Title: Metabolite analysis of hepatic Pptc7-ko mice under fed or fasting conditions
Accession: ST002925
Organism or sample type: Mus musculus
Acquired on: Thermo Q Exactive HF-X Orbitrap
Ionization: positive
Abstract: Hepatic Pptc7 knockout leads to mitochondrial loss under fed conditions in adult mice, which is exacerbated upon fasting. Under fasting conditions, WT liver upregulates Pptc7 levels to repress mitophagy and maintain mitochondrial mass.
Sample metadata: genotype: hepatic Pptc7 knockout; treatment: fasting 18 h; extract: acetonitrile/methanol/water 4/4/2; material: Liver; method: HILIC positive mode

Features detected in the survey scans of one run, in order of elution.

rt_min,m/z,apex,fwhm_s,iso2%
11.02,100.0874,2.7e6,4,-
11.02,90.0555,1.0e6,9,-
11.02,157.0743,1.0e6,4,-
11.02,118.1228,6.1e5,27,-
11.02,95.0609,5.8e5,6,-
11.02,81.0453,4.5e5,29,-
11.02,144.0767,3.8e5,3,-
11.02,448.0295,3.6e5,3,-
11.02,392.0338,3.5e5,4,-
11.02,152.0707,3.1e5,6,-
11.02,724.5060,3.0e5,6,-
11.03,74.0971,1.2e6,3,-
11.03,262.1285,1.2e6,5,-
11.03,168.0767,6.0e5,11,-
11.03,150.0584,5.0e5,4,-
11.03,133.0319,4.5e5,4,-
11.04,111.0556,3.2e6,5,-
11.04,306.1294,2.4e6,4,-
11.04,76.0763,2.3e6,4,-
11.04,126.0221,1.6e6,4,-
11.04,347.1803,1.1e6,4,-
11.04,108.0560,9.4e5,5,-
11.04,144.9822,9.2e5,4,-
11.04,178.1072,8.2e5,12,-
11.04,288.2532,7.9e5,17,-
11.04,116.1073,5.4e5,20,-
11.04,146.9804,4.9e5,4,-
11.04,708.5111,4.9e5,4,-
11.04,266.1232,4.8e5,4,-
11.04,213.1233,4.2e5,7,-
11.04,460.2689,4.1e5,4,-
11.04,146.0812,3.4e5,5,-
11.04,174.0873,3.3e5,6,-
11.04,389.1774,3.1e5,3,-
11.04,146.0189,2.9e5,5,-
11.05,504.0247,1.4e6,3,-
11.05,186.0872,9.5e5,3,-
11.05,332.1453,7.3e5,3,-
11.05,345.1055,6.5e5,4,-
11.05,292.1389,4.0e5,3,-
11.05,468.0196,3.7e5,4,-
11.05,750.5213,3.3e5,3,-
11.05,394.1277,3.1e5,3,-
11.06,324.0589,3.4e6,4,-
11.06,112.0509,1.7e6,4,-
11.06,347.1556,6.6e5,4,-
11.06,653.1317,5.4e5,4,-
11.06,346.0408,4.8e5,3,-
11.06,324.1288,4.6e5,4,-
11.06,993.2245,3.9e5,3,-
11.06,155.0814,3.7e5,5,-
11.07,631.1496,3.0e6,4,6
11.07,824.5224,2.0e6,4,15
11.07,240.0533,1.4e6,4,-
11.07,236.1494,3.0e5,5,-
11.08,163.0734,1.8e6,6,-
11.08,260.1130,4.0e5,4,-
11.08,145.0627,3.6e5,5,-
11.08,369.0610,3.1e5,9,-
11.08,142.9386,2.9e5,5,-
11.09,332.1702,3.5e6,6,-
11.09,184.0581,2.5e6,5,-
11.09,346.1857,2.3e6,6,-
11.09,412.1632,2.2e6,5,-
11.09,334.5818,1.4e6,4,-
11.09,332.2067,1.2e6,6,-
11.09,333.7850,9.5e5,4,-
11.09,362.2174,7.1e5,6,-
11.09,538.0835,7.1e5,3,-
11.09,161.5717,6.5e5,5,-
11.09,490.1400,4.5e5,4,-
11.09,216.0632,4.0e5,5,-
11.09,541.0612,3.7e5,2,-
11.09,361.1830,3.2e5,5,-
11.09,576.2795,3.0e5,5,-
11.10,70.0658,1.5e6,5,-
11.10,162.5820,7.1e5,5,-
11.10,177.1001,5.6e5,5,-
11.10,200.1030,5.4e5,5,-
11.10,114.0553,4.3e5,5,-
11.10,335.6861,4.2e5,7,-
11.10,202.1073,4.0e5,3,-
11.10,332.6955,3.8e5,6,-
11.10,133.0973,3.7e5,4,-
11.11,113.0713,2.8e6,4,-
11.11,145.0497,7.3e5,5,-
11.11,115.0869,4.0e5,6,-
11.12,214.0587,1.5e6,2,-
11.12,376.1962,1.4e6,6,-
11.12,206.0400,9.2e5,4,-
11.12,367.0655,7.2e5,9,-
11.12,241.0495,4.7e5,6,-
11.12,347.1896,4.4e5,6,-
11.12,72.0451,4.3e5,4,-
11.12,361.0913,4.1e5,4,-
11.12,752.4997,3.5e5,5,-
11.12,165.0839,2.8e5,5,-
11.12,303.8276,2.8e5,4,-
11.13,303.1550,7.8e5,4,-
11.13,382.1524,5.3e5,6,-
11.13,276.1190,4.7e5,5,-
11.14,76.0763,3.2e6,9,-
11.14,486.1117,2.0e6,3,-
11.14,203.1025,1.1e6,6,-
11.15,250.1105,3.0e6,3,-
11.15,173.0920,3.0e6,4,-
11.15,590.0892,6.5e5,4,-
11.15,810.1468,5.2e5,2,-
11.15,369.0067,5.1e5,5,-
11.15,233.0841,4.4e5,5,-
11.15,322.1314,4.0e5,5,-
11.16,444.0312,1.2e6,3,-
11.16,191.0662,4.6e5,7,-
11.16,242.1150,4.0e5,3,-
11.17,97.0288,3.1e6,3,-
11.17,233.1495,2.8e6,4,-
11.17,671.0607,2.4e6,3,-
11.17,347.0246,1.9e6,5,-
11.17,304.1390,1.5e6,3,-
11.17,119.0835,1.2e6,4,-
11.17,134.0812,1.2e6,4,-
11.17,189.0868,7.5e5,4,-
11.17,973.1147,6.8e5,2,-
11.17,342.0697,6.2e5,4,-
11.17,198.0891,5.1e5,4,-
11.17,995.0964,3.0e5,2,-
11.17,708.5111,2.9e5,4,-
11.17,213.0156,2.9e5,3,-
11.18,780.5322,2.3e6,4,15
11.18,82.0657,1.9e6,4,-
11.18,128.0707,1.8e6,4,-
11.18,80.0501,6.3e5,5,-
11.18,244.0944,5.2e5,3,-
11.18,69.0341,5.0e5,4,-
11.18,117.7737,4.5e5,2,-
11.18,118.4010,4.4e5,4,-
11.18,135.0475,3.5e5,4,-
11.18,307.1319,3.2e5,2,-
11.18,666.1055,3.0e5,2,-
11.18,141.1022,2.9e5,4,-
11.19,905.0769,8.3e5,3,-
11.19,144.9820,6.5e5,5,-
11.20,729.0449,1.2e6,3,-
11.20,176.1282,8.5e5,4,-
11.20,161.9813,7.9e5,4,-
11.20,927.0584,5.6e5,2,-
11.20,76.0399,5.6e5,19,-
11.20,742.1094,5.2e5,3,-
11.20,290.1598,4.7e5,5,-
11.20,133.1050,3.5e5,2,-
11.21,603.0236,3.3e6,4,-
11.21,422.0358,2.7e6,4,-
11.21,103.0393,2.2e6,2,-
11.21,581.0416,1.2e6,4,-
11.21,133.0609,7.9e5,4,-
11.21,809.0095,4.2e5,2,-
11.22,240.0897,7.7e5,7,-
11.22,618.9939,4.2e5,3,-
11.23,297.0481,3.0e5,4,-
11.24,189.1230,1.8e6,6,-
11.25,855.0660,1.8e6,3,-
11.25,877.0460,5.1e5,3,-
11.25,161.0642,4.7e5,4,-
11.25,323.2172,4.6e5,3,-
11.25,472.0010,4.6e5,3,-
11.25,140.0018,4.3e5,27,-
11.25,175.1077,3.2e5,7,-
11.26,103.0394,2.7e6,7,-
11.27,162.6186,1.9e6,3,-
11.27,161.6084,1.9e6,3,-
11.28,654.0604,3.3e6,4,-
11.28,102.0917,3.0e6,9,-
11.28,776.0830,1.4e6,3,-
11.28,798.0651,4.7e5,2,-
11.28,162.8175,3.2e5,6,-
11.29,371.0360,1.6e6,3,-
11.29,697.1003,9.7e5,3,-
11.29,262.1032,6.3e5,6,-
11.29,622.0318,3.8e5,4,-
11.30,521.0679,7.9e5,3,-
11.31,140.0107,2.7e6,4,-
11.31,98.9846,2.3e6,4,-
11.31,192.0499,1.9e6,4,-
11.31,195.0029,1.1e6,4,-
11.31,345.0344,7.9e5,3,-
11.31,161.0647,4.1e5,5,-
11.31,190.0474,3.5e5,3,-
11.32,161.9807,3.4e6,3,-
11.32,288.1439,1.8e6,10,-
11.32,768.0804,8.6e5,3,-
11.32,302.0633,7.2e5,6,-
11.32,216.9847,5.8e5,4,-
11.33,147.0764,3.6e6,6,-
11.33,123.0555,2.8e6,11,-
11.33,247.0938,8.3e5,4,-
11.33,270.1097,7.5e5,4,-
11.33,159.0768,2.9e5,6,-
11.33,238.0923,2.9e5,3,-
11.33,744.0820,2.9e5,5,-
11.34,132.0768,1.6e6,5,-
